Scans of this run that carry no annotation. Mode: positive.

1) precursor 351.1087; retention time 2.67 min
#Ion m/z | I(rel)
333.162 | 100
291.184 | 90
268.969 | 70
319.223 | 54
237.066 | 48
293.142 | 44
251.231 | 33
123.024 | 33
263.249 | 26
193.058 | 25
307.316 | 23
279.203 | 22
289.229 | 22
249.153 | 20
235.223 | 20
277.138 | 16
275.083 | 15
205.113 | 15
165.137 | 13
315.209 | 13
191.119 | 12
163.168 | 12
207.186 | 11
197.092 | 11
231.005 | 11
181.174 | 11
223.167 | 10
171.200 | 10
137.046 | 10
179.119 | 10
219.071 | 9
221.154 | 9
233.196 | 8
177.156 | 7
309.151 | 7
209.132 | 7

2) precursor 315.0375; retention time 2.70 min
#Ion m/z | I(rel)
283.001 | 100
297.022 | 32
287.212 | 15
297.955 | 9
219.062 | 8
269.255 | 7
227.045 | 5
241.198 | 4
225.136 | 4
255.153 | 3
233.214 | 3
211.080 | 2
229.012 | 2
183.109 | 2
259.261 | 2
279.181 | 2
284.031 | 2
168.919 | 2
161.029 | 2
246.995 | 2
189.066 | 1
271.929 | 1
70.902 | 1
261.205 | 1
165.012 | 1
257.100 | 1
251.001 | 1

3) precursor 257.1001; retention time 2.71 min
#Ion m/z | I(rel)
239.145 | 100
211.141 | 25
225.259 | 21
175.036 | 19
169.142 | 18
159.168 | 16
238.153 | 15
197.097 | 14
240.220 | 14
213.000 | 12
221.191 | 11
167.146 | 9
127.047 | 9
139.023 | 8
123.132 | 7
207.257 | 7
180.980 | 6
215.226 | 6
193.186 | 6
210.239 | 5
151.130 | 4
111.151 | 4
183.122 | 4
156.956 | 4
137.103 | 4
199.081 | 4
121.088 | 3
147.159 | 3
179.129 | 3
208.981 | 3
155.121 | 3
135.043 | 2
93.022 | 2
187.216 | 2
109.148 | 2
195.174 | 2

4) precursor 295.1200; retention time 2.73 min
#Ion m/z | I(rel)
277.147 | 100
235.161 | 34
123.009 | 25
207.092 | 24
237.110 | 22
181.153 | 22
253.058 | 20
249.114 | 18
191.162 | 17
137.014 | 15
263.161 | 14
195.145 | 11
259.230 | 11
276.045 | 10
233.166 | 10
267.071 | 8
165.085 | 8
217.040 | 8
179.145 | 8
251.187 | 6
223.094 | 5
125.059 | 5
221.078 | 5
193.137 | 4
231.168 | 4
163.038 | 4
199.149 | 4
209.081 | 4
177.156 | 4
169.181 | 3
205.170 | 3
197.076 | 3
219.116 | 3
213.138 | 3
167.116 | 3
239.125 | 3

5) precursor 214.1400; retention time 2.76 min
#Ion m/z | I(rel)
171.108 | 100
196.169 | 77
185.220 | 33
197.216 | 21
182.195 | 20
154.156 | 15
186.215 | 8
155.982 | 6
178.147 | 5
158.096 | 5
167.138 | 5
113.006 | 5
179.154 | 4
152.098 | 3
169.163 | 3
88.035 | 3
108.040 | 1
173.116 | 1
128.137 | 1
155.070 | 1
142.087 | 1

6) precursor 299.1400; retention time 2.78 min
#Ion m/z | I(rel)
281.134 | 100
211.066 | 48
253.121 | 37
199.074 | 29
123.138 | 23
239.143 | 23
225.044 | 21
263.203 | 14
267.114 | 14
169.125 | 13
195.071 | 12
181.116 | 10
235.198 | 10
209.132 | 9
217.050 | 9
282.201 | 9
155.110 | 9
255.051 | 8
139.085 | 8
257.189 | 8
241.151 | 8
167.113 | 7
271.233 | 7
171.203 | 6
221.183 | 6
185.122 | 5
151.136 | 5
243.173 | 5
165.120 | 5
197.213 | 5
207.055 | 5
121.127 | 5
252.202 | 4
183.079 | 4
111.057 | 4
227.128 | 4

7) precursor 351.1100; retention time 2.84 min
#Ion m/z | I(rel)
333.179 | 100
291.119 | 46
293.060 | 39
305.156 | 21
263.116 | 19
249.107 | 19
237.191 | 18
193.105 | 16
289.212 | 16
123.042 | 16
277.117 | 15
251.107 | 14
181.132 | 13
319.028 | 12
315.187 | 12
309.156 | 10
205.172 | 9
235.168 | 8
307.146 | 8
137.032 | 8
332.204 | 8
179.091 | 8
207.174 | 8
221.220 | 7
273.224 | 7
275.185 | 7
245.167 | 6
279.146 | 6
209.148 | 6
163.196 | 6
233.116 | 6
183.138 | 6
287.302 | 6
121.090 | 5
165.138 | 5
195.110 | 5

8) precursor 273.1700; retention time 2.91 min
#Ion m/z | I(rel)
255.176 | 100
256.205 | 81
213.200 | 36
231.181 | 31
227.229 | 31
215.187 | 21
245.217 | 16
201.200 | 14
171.104 | 13
237.246 | 13
203.194 | 12
187.112 | 11
189.135 | 10
229.265 | 10
209.131 | 9
176.960 | 9
111.036 | 8
181.140 | 7
241.136 | 7
125.140 | 6
121.113 | 6
153.136 | 5
223.207 | 5
97.127 | 5
145.120 | 4
113.123 | 4
251.914 | 4
173.141 | 4
240.222 | 4
184.129 | 3
159.084 | 3
185.047 | 2
161.183 | 2
179.045 | 2
198.188 | 2
95.036 | 2

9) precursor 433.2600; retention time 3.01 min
#Ion m/z | I(rel)
416.191 | 100
415.277 | 83
345.175 | 14
397.337 | 11
373.239 | 10
398.235 | 10
356.208 | 9
375.067 | 8
401.201 | 8
414.328 | 7
371.349 | 7
387.382 | 7
303.198 | 6
227.117 | 5
377.150 | 5
359.234 | 5
113.114 | 5
389.309 | 5
370.263 | 5
313.271 | 5
237.108 | 5
271.231 | 5
405.211 | 5
335.076 | 4
289.276 | 4
333.155 | 4
293.072 | 4
319.117 | 4
243.089 | 4
348.732 | 4
251.225 | 4
343.336 | 4
331.325 | 4
390.362 | 4
170.222 | 4
366.376 | 4

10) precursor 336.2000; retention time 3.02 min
#Ion m/z | I(rel)
318.238 | 100
319.166 | 40
277.171 | 25
300.271 | 15
276.064 | 15
290.073 | 14
123.087 | 14
131.152 | 13
97.094 | 11
301.209 | 11
101.093 | 10
206.231 | 10
115.123 | 10
109.135 | 8
189.231 | 8
99.051 | 8
125.110 | 7
269.307 | 6
248.297 | 6
294.168 | 6
163.161 | 6
285.143 | 5
171.052 | 5
169.147 | 5
291.202 | 5
173.052 | 5
294.789 | 5
278.138 | 5
168.138 | 4
304.298 | 4
298.312 | 4
258.262 | 4
195.204 | 4
234.219 | 4
272.211 | 4
236.200 | 4

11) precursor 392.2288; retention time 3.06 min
#Ion m/z | I(rel)
375.166 | 100
374.246 | 49
157.064 | 34
357.273 | 32
113.002 | 30
99.051 | 29
97.013 | 22
115.147 | 15
373.401 | 14
149.096 | 14
123.088 | 13
262.227 | 13
329.173 | 13
127.147 | 12
341.241 | 12
169.046 | 11
141.101 | 11
280.290 | 11
111.134 | 9
332.278 | 9
167.112 | 9
95.105 | 8
101.083 | 8
139.130 | 7
153.096 | 7
171.164 | 7
109.121 | 7
125.099 | 6
334.234 | 6
260.323 | 6
242.982 | 6
137.133 | 5
129.130 | 5
279.226 | 5
179.163 | 5
227.169 | 5

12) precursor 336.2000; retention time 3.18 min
#Ion m/z | I(rel)
318.201 | 100
277.170 | 72
319.206 | 58
97.072 | 20
115.006 | 20
101.069 | 18
112.992 | 16
276.099 | 16
131.091 | 15
301.195 | 14
123.163 | 13
137.132 | 12
300.214 | 11
269.236 | 10
141.099 | 10
99.068 | 9
262.124 | 8
273.222 | 8
278.152 | 7
248.190 | 7
171.104 | 7
195.231 | 7
157.077 | 6
121.141 | 6
159.136 | 6
222.138 | 6
304.244 | 6
85.095 | 5
218.239 | 5
124.092 | 5
181.079 | 5
243.105 | 4
290.276 | 4
155.132 | 4
235.116 | 4
203.210 | 4

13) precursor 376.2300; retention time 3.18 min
#Ion m/z | I(rel)
359.189 | 100
157.071 | 46
341.163 | 42
99.058 | 31
97.099 | 12
113.130 | 12
169.212 | 10
115.070 | 9
111.090 | 9
123.052 | 8
141.100 | 7
299.249 | 7
109.086 | 7
316.059 | 7
340.348 | 6
101.062 | 6
127.027 | 5
241.204 | 5
313.017 | 5
215.087 | 5
301.174 | 4
331.253 | 4
153.099 | 4
229.155 | 4
259.187 | 4
317.044 | 4
359.833 | 3
125.079 | 3
325.136 | 3
199.093 | 3
246.155 | 3
171.071 | 3
155.084 | 3
139.153 | 3
142.060 | 3
86.123 | 3

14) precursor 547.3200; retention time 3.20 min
#Ion m/z | I(rel)
529.426 | 100
530.305 | 67
417.277 | 61
528.687 | 49
487.210 | 29
357.186 | 23
512.314 | 22
459.339 | 18
515.393 | 17
489.356 | 15
511.288 | 14
211.162 | 12
343.278 | 12
197.099 | 11
285.132 | 11
449.178 | 10
501.363 | 10
359.254 | 9
418.384 | 9
503.314 | 9
401.343 | 9
447.270 | 8
269.133 | 8
327.263 | 8
433.371 | 8
226.992 | 8
471.325 | 8
443.349 | 8
470.069 | 7
183.050 | 7
195.153 | 7
415.229 | 7
496.367 | 7
427.216 | 6
181.158 | 6
257.264 | 6

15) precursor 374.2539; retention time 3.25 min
#Ion m/z | I(rel)
357.233 | 100
146.087 | 76
86.110 | 42
356.415 | 32
339.086 | 23
113.058 | 20
297.220 | 13
314.178 | 10
311.305 | 6
355.336 | 5
169.193 | 5
329.235 | 5
97.123 | 5
213.067 | 5
155.115 | 4
99.097 | 4
123.125 | 4
302.377 | 4
153.187 | 3
111.112 | 3
321.228 | 3
181.154 | 3
137.102 | 3
299.171 | 3
109.043 | 3
139.179 | 3
239.215 | 2
255.247 | 2
141.140 | 2
115.061 | 2
227.150 | 2
151.157 | 2
183.122 | 2
185.146 | 2
157.033 | 2
237.213 | 2

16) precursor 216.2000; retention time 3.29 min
#Ion m/z | I(rel)
198.177 | 100
199.194 | 80
87.026 | 16
174.183 | 12
175.124 | 10
158.013 | 9
156.123 | 8
188.192 | 8
182.190 | 6
173.155 | 5
170.142 | 3
172.081 | 2
115.144 | 2
59.040 | 2
184.170 | 2
180.184 | 2
154.970 | 2
139.043 | 2
176.040 | 1
159.199 | 1

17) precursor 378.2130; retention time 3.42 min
#Ion m/z | I(rel)
361.150 | 100
99.121 | 79
360.257 | 60
123.134 | 44
97.111 | 43
248.227 | 41
157.114 | 41
343.270 | 40
113.113 | 39
101.061 | 38
115.092 | 35
141.151 | 29
318.214 | 29
111.089 | 24
95.123 | 17
359.375 | 15
85.108 | 14
231.136 | 14
137.094 | 13
185.205 | 13
342.259 | 12
131.124 | 12
315.178 | 12
333.215 | 11
142.113 | 11
155.188 | 11
311.283 | 10
153.177 | 10
220.140 | 10
295.304 | 9
256.988 | 9
327.210 | 9
159.118 | 8
336.232 | 8
203.220 | 8
149.061 | 8

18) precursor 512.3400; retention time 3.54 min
#Ion m/z | I(rel)
184.074 | 100
512.335 | 48
104.107 | 26
494.326 | 10
258.110 | 2
311.259 | 1

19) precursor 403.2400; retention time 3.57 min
#Ion m/z | I(rel)
385.259 | 100
386.276 | 71
329.174 | 59
283.314 | 34
343.274 | 24
384.344 | 20
345.190 | 17
403.234 | 16
367.191 | 16
255.200 | 14
347.199 | 13
361.230 | 11
271.212 | 11
368.345 | 11
284.228 | 10
346.173 | 10
326.246 | 10
303.191 | 10
315.198 | 9
357.346 | 9
305.129 | 8
273.303 | 7
328.317 | 7
339.151 | 6
355.249 | 6
331.328 | 6
123.145 | 6
141.024 | 6
272.696 | 6
375.246 | 5
211.149 | 5
137.107 | 5
286.192 | 5
269.174 | 5
181.182 | 5
227.077 | 5

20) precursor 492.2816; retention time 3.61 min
#Ion m/z | I(rel)
475.350 | 100
474.434 | 68
433.320 | 32
435.197 | 23
363.228 | 23
476.346 | 18
447.378 | 12
379.221 | 12
393.230 | 11
449.240 | 11
419.249 | 11
405.308 | 10
458.245 | 10
323.191 | 10
431.425 | 10
249.146 | 9
293.102 | 9
291.202 | 8
307.205 | 8
305.157 | 8
457.290 | 7
335.231 | 7
395.157 | 6
347.212 | 6
333.279 | 6
251.176 | 6
391.245 | 6
415.154 | 5
277.111 | 5
279.232 | 5
373.224 | 5
263.166 | 5
237.149 | 5
261.215 | 5
429.282 | 5
265.120 | 4

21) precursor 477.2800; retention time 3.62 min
#Ion m/z | I(rel)
459.292 | 100
460.251 | 57
417.257 | 15
442.148 | 15
441.093 | 15
458.487 | 13
347.247 | 13
123.139 | 11
419.307 | 10
433.274 | 8
431.307 | 8
445.205 | 6
363.185 | 6
113.004 | 6
307.197 | 5
389.243 | 5
197.212 | 5
346.230 | 5
421.292 | 5
379.213 | 5
237.115 | 4
377.200 | 4
426.273 | 4
349.320 | 4
169.118 | 4
227.240 | 4
361.216 | 4
157.065 | 4
432.348 | 4
435.183 | 4
403.256 | 4
418.389 | 4
399.248 | 4
402.364 | 4
413.132 | 4
400.407 | 4

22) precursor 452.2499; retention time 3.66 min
#Ion m/z | I(rel)
434.272 | 100
396.124 | 93
433.327 | 64
395.189 | 62
388.219 | 61
435.333 | 29
99.071 | 28
113.100 | 27
387.320 | 23
123.102 | 17
157.056 | 17
392.194 | 14
416.319 | 13
111.056 | 13
115.140 | 12
363.267 | 10
137.148 | 8
390.983 | 7
377.248 | 7
332.222 | 7
417.140 | 7
101.124 | 7
418.260 | 7
393.272 | 6
322.259 | 6
389.215 | 6
251.220 | 6
239.076 | 6
131.130 | 6
141.157 | 5
397.005 | 5
277.281 | 5
331.034 | 5
408.274 | 5
281.210 | 4
139.031 | 4

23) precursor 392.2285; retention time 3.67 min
#Ion m/z | I(rel)
375.164 | 100
374.278 | 47
357.194 | 41
157.033 | 28
113.138 | 24
97.055 | 21
99.040 | 21
373.418 | 17
123.125 | 13
329.342 | 12
149.038 | 12
341.277 | 11
115.151 | 10
150.089 | 9
127.116 | 9
280.226 | 9
111.076 | 9
356.404 | 9
332.104 | 8
262.257 | 8
125.128 | 8
169.095 | 7
171.027 | 6
101.136 | 5
167.097 | 5
279.238 | 5
278.239 | 5
137.123 | 5
257.135 | 5
347.240 | 4
195.169 | 4
227.197 | 4
355.364 | 4
333.172 | 4
315.172 | 4
181.192 | 4

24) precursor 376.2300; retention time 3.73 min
#Ion m/z | I(rel)
359.182 | 100
157.073 | 61
99.035 | 39
341.212 | 37
358.358 | 24
97.072 | 10
113.068 | 9
115.049 | 8
299.185 | 7
357.443 | 7
123.060 | 7
344.282 | 7
171.176 | 6
125.076 | 5
111.091 | 5
313.266 | 5
141.113 | 5
331.162 | 5
316.246 | 4
183.079 | 4
127.125 | 4
325.315 | 4
155.203 | 4
215.056 | 4
181.156 | 4
246.149 | 4
109.140 | 4
293.234 | 3
271.176 | 3
195.054 | 3
167.037 | 3
229.208 | 3
153.057 | 3
142.112 | 3
301.272 | 3
211.261 | 3

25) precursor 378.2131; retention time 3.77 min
#Ion m/z | I(rel)
361.131 | 100
360.052 | 75
99.096 | 61
115.070 | 51
141.129 | 43
113.125 | 34
157.171 | 31
123.160 | 28
248.267 | 27
111.098 | 26
343.250 | 25
318.302 | 19
101.087 | 16
159.139 | 15
342.186 | 14
311.311 | 14
231.285 | 14
361.864 | 11
125.156 | 10
131.010 | 8
155.094 | 7
327.275 | 7
320.285 | 7
203.088 | 6
336.766 | 6
153.150 | 5
171.178 | 5
317.307 | 5
241.148 | 5
271.303 | 5
164.110 | 5
304.152 | 5
144.083 | 5
220.158 | 4
285.022 | 4
132.177 | 4

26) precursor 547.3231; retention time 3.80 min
#Ion m/z | I(rel)
529.366 | 100
530.283 | 72
417.176 | 40
528.547 | 34
512.255 | 17
487.209 | 16
418.169 | 11
459.285 | 9
489.334 | 8
511.175 | 7
515.338 | 7
321.312 | 6
448.962 | 6
503.345 | 6
501.473 | 6
470.288 | 5
427.260 | 5
253.187 | 5
471.226 | 5
374.327 | 5
209.141 | 4
357.231 | 4
538.251 | 4
375.346 | 4
347.275 | 4
235.023 | 4
405.159 | 4
313.281 | 4
401.224 | 4
165.059 | 4
399.267 | 4
362.256 | 3
335.161 | 3
271.090 | 3
499.861 | 3
473.230 | 3

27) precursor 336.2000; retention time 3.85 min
#Ion m/z | I(rel)
318.124 | 100
319.094 | 62
115.121 | 19
97.060 | 14
278.181 | 14
204.092 | 14
290.233 | 11
308.201 | 11
300.330 | 11
99.110 | 11
294.139 | 10
222.246 | 10
153.166 | 10
276.122 | 10
111.149 | 10
301.161 | 9
248.227 | 8
285.175 | 8
277.284 | 8
319.754 | 8
123.100 | 8
159.097 | 7
292.168 | 7
139.056 | 7
254.164 | 7
164.155 | 6
195.100 | 6
274.296 | 6
185.235 | 6
261.022 | 6
295.000 | 6
178.072 | 6
101.079 | 5
157.164 | 5
95.108 | 5
162.119 | 4

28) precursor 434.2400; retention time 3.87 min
#Ion m/z | I(rel)
417.250 | 100
399.119 | 38
416.275 | 29
99.108 | 17
415.426 | 17
157.071 | 15
123.019 | 15
374.209 | 11
169.146 | 11
96.990 | 11
113.065 | 10
304.155 | 9
383.199 | 9
115.043 | 9
371.165 | 8
141.074 | 7
109.035 | 7
376.273 | 7
377.042 | 7
139.021 | 7
101.050 | 7
111.033 | 6
357.280 | 6
95.028 | 5
378.050 | 5
171.105 | 4
269.284 | 4
375.128 | 4
125.076 | 4
346.168 | 4
373.344 | 4
167.136 | 4
155.090 | 4
389.359 | 4
359.018 | 4
153.140 | 4

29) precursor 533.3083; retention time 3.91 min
#Ion m/z | I(rel)
515.310 | 100
516.314 | 69
524.848 | 61
473.210 | 54
475.199 | 39
403.234 | 37
498.324 | 34
445.258 | 25
497.306 | 21
487.237 | 20
435.009 | 17
514.580 | 16
489.319 | 14
501.364 | 14
522.049 | 11
122.981 | 11
459.185 | 11
311.223 | 10
343.237 | 10
345.298 | 10
419.263 | 10
347.250 | 10
413.233 | 10
229.194 | 9
327.200 | 9
245.081 | 9
329.132 | 9
482.275 | 8
480.515 | 7
359.204 | 7
255.198 | 7
284.982 | 7
457.208 | 7
471.411 | 7
374.901 | 7
379.266 | 7

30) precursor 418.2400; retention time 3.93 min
#Ion m/z | I(rel)
401.181 | 100
383.104 | 31
400.234 | 18
341.195 | 14
99.041 | 12
157.013 | 8
169.081 | 8
123.129 | 7
113.053 | 6
355.240 | 6
373.286 | 5
97.075 | 4
109.093 | 4
358.208 | 4
367.208 | 4
125.133 | 4
153.104 | 4
399.253 | 4
343.126 | 3
141.041 | 3
354.408 | 3
137.130 | 3
167.124 | 3
227.017 | 3
181.215 | 3
139.144 | 3
151.132 | 3
325.212 | 2
211.143 | 2
115.088 | 2
101.091 | 2
243.177 | 2
213.189 | 2
209.140 | 2
330.250 | 2
271.132 | 2

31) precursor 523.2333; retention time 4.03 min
#Ion m/z | I(rel)
123.042 | 100
97.065 | 81
504.506 | 76
237.112 | 75
223.095 | 73
99.044 | 72
251.128 | 69
115.076 | 68
209.080 | 63
193.084 | 56
195.101 | 52
265.108 | 50
353.162 | 46
505.839 | 45
409.197 | 45
181.083 | 45
277.175 | 45
307.152 | 43
465.176 | 42
433.155 | 40
385.290 | 39
377.205 | 39
239.089 | 38
393.201 | 38
95.086 | 37
219.100 | 36
277.139 | 35
463.262 | 35
123.079 | 35
279.119 | 34
295.115 | 34
393.156 | 32
109.100 | 31
389.735 | 31
341.409 | 29
208.229 | 27

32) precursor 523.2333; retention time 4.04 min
#Ion m/z | I(rel)
465.190 | 100
505.480 | 95
504.564 | 87
463.056 | 56
506.329 | 29
435.281 | 23
279.054 | 19
123.056 | 17
295.165 | 16
335.172 | 16
409.261 | 15
393.299 | 15
449.161 | 14
319.144 | 13
323.100 | 13
425.091 | 13
491.358 | 12
487.323 | 12
351.241 | 12
349.268 | 12
293.199 | 12
337.122 | 12
461.360 | 11
365.044 | 11
477.341 | 11
479.233 | 11
333.098 | 10
407.238 | 10
391.295 | 10
307.158 | 10
291.182 | 9
464.119 | 9
488.211 | 9
249.120 | 9
277.152 | 9
377.031 | 8

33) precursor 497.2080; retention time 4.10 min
#Ion m/z | I(rel)
419.177 | 100
465.163 | 52
401.189 | 44
479.171 | 29
447.137 | 22
197.036 | 12
441.127 | 5
301.092 | 3
419.915 | 2
409.184 | 2
367.141 | 2
371.241 | 2
245.089 | 2
439.209 | 1

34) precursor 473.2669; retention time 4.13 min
#Ion m/z | I(rel)
455.276 | 100
456.220 | 58
437.287 | 29
343.213 | 24
413.153 | 18
438.264 | 17
385.184 | 16
454.274 | 16
427.394 | 14
415.307 | 14
409.218 | 11
123.032 | 11
375.105 | 10
395.312 | 10
399.266 | 10
353.223 | 9
283.144 | 9
417.189 | 9
327.178 | 9
269.127 | 8
329.238 | 8
341.213 | 8
396.240 | 7
267.085 | 7
325.291 | 7
255.086 | 7
429.445 | 7
441.327 | 7
237.169 | 6
197.054 | 6
369.269 | 6
285.121 | 6
422.323 | 6
211.106 | 6
342.153 | 6
209.220 | 6

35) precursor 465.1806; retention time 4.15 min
#Ion m/z | I(rel)
433.137 | 100
387.166 | 63
409.094 | 53
331.156 | 4
377.083 | 3
409.770 | 2
387.836 | 2
369.267 | 1
447.245 | 1

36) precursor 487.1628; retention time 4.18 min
#Ion m/z | I(rel)
431.240 | 100
244.226 | 37
469.309 | 22
375.286 | 17
470.337 | 14
427.234 | 7
357.246 | 4
409.316 | 4
452.392 | 4
455.298 | 4
355.325 | 3
297.118 | 3
478.213 | 3
399.303 | 3
295.287 | 2
225.194 | 2
451.279 | 2
123.157 | 2
244.944 | 2
281.205 | 2
183.104 | 2
411.163 | 2
468.431 | 2
299.118 | 2
429.375 | 2
478.888 | 2
227.132 | 2
401.194 | 2
255.005 | 2
223.118 | 2
327.282 | 2
413.338 | 2
195.124 | 2
253.131 | 2
169.124 | 2
389.215 | 2

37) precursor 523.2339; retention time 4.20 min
#Ion m/z | I(rel)
465.163 | 100
505.416 | 21
504.564 | 17
463.233 | 12
393.272 | 7
337.231 | 5
279.147 | 4
435.279 | 4
351.127 | 4
407.192 | 4
419.376 | 4
235.243 | 4
449.307 | 4
506.453 | 4
379.112 | 4
363.110 | 3
425.248 | 3
323.251 | 3
223.266 | 3
445.290 | 3
303.214 | 3
437.330 | 3
309.110 | 3
377.391 | 3
385.465 | 2
307.261 | 2
353.069 | 2
405.201 | 2
305.206 | 2
231.996 | 2
409.326 | 2
365.333 | 2
177.203 | 2
252.719 | 2
491.277 | 2
281.224 | 2

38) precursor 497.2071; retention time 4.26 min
#Ion m/z | I(rel)
419.201 | 100
465.170 | 52
401.228 | 43
479.200 | 28
447.180 | 23
197.064 | 13
441.168 | 5
301.107 | 3
419.840 | 3
440.168 | 2
409.131 | 2
245.118 | 2
371.190 | 1

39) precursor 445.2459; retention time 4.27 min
#Ion m/z | I(rel)
427.161 | 100
428.197 | 49
429.078 | 36
385.149 | 22
436.780 | 19
409.225 | 16
410.204 | 10
399.328 | 10
325.206 | 9
347.232 | 8
401.104 | 8
417.273 | 7
315.156 | 7
357.106 | 6
331.245 | 6
253.111 | 6
373.285 | 5
329.203 | 5
413.364 | 5
271.223 | 5
387.298 | 5
371.226 | 5
341.227 | 4
389.120 | 4
363.150 | 4
237.053 | 4
239.143 | 4
384.254 | 4
255.150 | 4
368.306 | 4
272.976 | 4
367.297 | 4
400.247 | 4
369.140 | 3
312.117 | 3
333.157 | 3

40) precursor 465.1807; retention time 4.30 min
#Ion m/z | I(rel)
433.163 | 100
387.191 | 64
409.098 | 46
331.209 | 5
377.106 | 3
369.218 | 2

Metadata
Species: Homo sapiens
MS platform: LTQ Velos ETD
Run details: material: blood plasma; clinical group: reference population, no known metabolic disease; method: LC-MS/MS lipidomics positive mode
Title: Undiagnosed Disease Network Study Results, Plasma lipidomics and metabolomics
